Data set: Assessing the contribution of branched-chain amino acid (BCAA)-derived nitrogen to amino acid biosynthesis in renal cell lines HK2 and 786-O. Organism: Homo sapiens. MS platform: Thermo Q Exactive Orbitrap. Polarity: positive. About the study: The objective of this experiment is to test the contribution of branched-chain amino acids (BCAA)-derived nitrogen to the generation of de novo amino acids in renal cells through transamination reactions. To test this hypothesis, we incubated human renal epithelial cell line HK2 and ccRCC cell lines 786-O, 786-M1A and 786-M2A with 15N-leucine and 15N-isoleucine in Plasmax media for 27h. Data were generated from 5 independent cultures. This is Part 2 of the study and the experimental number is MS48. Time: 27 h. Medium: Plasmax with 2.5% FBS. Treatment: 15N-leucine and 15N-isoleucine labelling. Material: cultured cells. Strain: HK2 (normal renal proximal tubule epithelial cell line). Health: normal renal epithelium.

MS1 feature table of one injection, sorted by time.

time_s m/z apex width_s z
253 370.232 2.3e5 11 -
253 204.104 2.2e5 24 -
253 104.107 1.3e5 5 -
253 430.069 1.3e5 9 -
253 132.086 1.1e5 9 -
254 204.093 9.6e5 12 1
254 145.049 8.9e5 17 -
254 204.150 7.9e5 9 -
254 195.087 2.2e5 15 -
254 220.181 1.9e5 155 -
254 184.058 1.7e5 10 -
256 214.098 1.8e5 17 -
256 123.040 1.5e5 5 -
257 88.075 8.1e5 32 -
257 116.070 7.1e5 15 -
257 144.101 4.7e5 23 -
257 85.027 4.4e5 15 -
257 85.028 3.1e5 20 -
257 99.055 2.5e5 51 -
257 80.049 1.7e5 13 -
257 237.169 1.6e5 10 -
257 117.090 8.8e4 12 -
258 205.120 9.2e5 18 -
258 118.050 5.7e5 5 -
258 131.046 2.9e5 15 -
258 171.076 2.2e5 14 -
258 209.091 2.0e5 6 -
258 118.064 1.8e5 10 -
258 199.179 1.4e5 8 -
259 118.120 7.3e5 14 -
259 204.138 3.3e5 20 -
261 148.060 3.9e5 23 -
261 452.393 2.0e5 6 -
261 418.314 9.0e4 18 -
262 204.088 2.9e5 18 -
262 105.074 2.8e5 23 -
262 321.200 2.7e5 8 -
262 275.257 1.7e5 10 -
262 228.268 1.7e5 13 -
263 139.017 6.0e5 111 -
263 166.097 3.0e5 32 -
263 81.044 2.9e5 9 -
264 118.077 6.8e5 17 -
264 98.984 6.5e5 22 -
264 103.955 3.0e5 86 -
264 380.335 2.4e5 20 -
264 204.204 2.0e5 9 -
264 117.067 8.7e4 17 -
266 102.091 3.6e5 23 -
266 191.163 2.2e5 110 -
267 538.162 2.3e5 8 -
267 112.120 1.7e5 24 -
268 257.146 1.0e6 13 -
268 140.068 6.8e5 14 -
268 288.191 2.4e5 9 -
270 118.094 7.3e5 8 -
270 174.125 2.7e5 15 -
271 118.102 6.5e5 14 -
271 176.139 5.3e5 14 -
272 118.071 9.1e5 10 -
272 291.069 2.1e5 17 -
272 236.168 2.1e5 10 -
272 216.058 2.0e5 13 -
272 118.108 1.4e5 18 -
273 118.123 6.0e5 15 -
273 132.107 1.9e5 9 -
273 127.086 1.5e5 100 -
273 282.029 1.3e5 6 -
275 134.105 1.2e5 6 -
276 107.070 1.5e5 107 -
276 458.101 1.5e5 17 -
276 137.045 1.4e5 17 -
276 459.098 1.2e5 13 -
276 418.314 1.2e5 8 -
276 132.116 1.1e5 9 -
277 139.050 2.8e5 12 -
277 97.991 2.4e5 41 -
277 371.229 1.2e5 13 -
279 88.096 1.9e5 18 -
279 256.165 1.9e5 86 -
279 190.049 1.5e5 92 -
279 556.440 1.5e5 17 -
279 119.093 1.4e5 10 -
279 164.091 1.2e5 27 -
279 328.331 1.0e5 26 -
280 310.234 3.5e5 136 -
280 168.945 1.6e5 71 -
280 88.050 1.0e5 34 -
280 350.986 9.1e4 6 -
281 157.060 4.3e5 28 -
281 138.066 1.6e5 77 -
281 141.090 1.2e5 6 -
281 220.177 1.1e5 98 -
281 95.060 1.1e5 71 -
281 180.101 1.1e5 6 -
282 123.055 9.8e5 53 -
282 88.075 5.9e5 12 -
282 175.071 1.4e5 18 -
282 461.095 1.1e5 14 -
282 151.057 9.0e4 17 -
